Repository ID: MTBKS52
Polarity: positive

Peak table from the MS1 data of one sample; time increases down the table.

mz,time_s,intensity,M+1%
245.195,225,7.5e1,-
113.967,225,5.2e1,-
451.122,226,4.8e1,-
102.092,226,5.1e0,-
608.110,227,9.0e1,-
986.315,227,3.0e1,-
621.182,227,6.1e0,-
1163.326,228,1.2e2,-
603.144,228,1.2e2,-
607.606,228,6.1e1,-
1217.236,228,5.5e1,-
635.093,228,5.3e1,-
585.556,228,3.2e1,-
680.081,228,7.5e1,-
338.551,228,3.9e1,-
473.241,228,3.7e1,-
141.966,228,2.7e1,-
339.541,229,8.2e0,-
113.966,230,3.2e1,-
288.201,230,2.7e1,-
608.624,231,6.2e1,-
619.109,231,4.7e1,-
259.117,232,2.1e1,-
1199.236,232,7.5e1,-
588.143,232,3.0e1,-
114.075,232,1.1e1,-
1182.190,233,5.1e1,-
1175.323,234,7.2e1,-
666.091,235,5.6e1,-
627.171,235,8.5e1,-
447.097,235,8.2e1,-
773.234,235,2.4e1,-
481.196,236,1.5e1,-
436.176,237,4.2e1,-
186.966,237,2.9e1,-
422.162,238,1.2e2,-
114.077,238,1.2e1,-
128.957,238,4.3e1,-
111.023,238,3.0e1,-
580.140,238,2.5e1,-
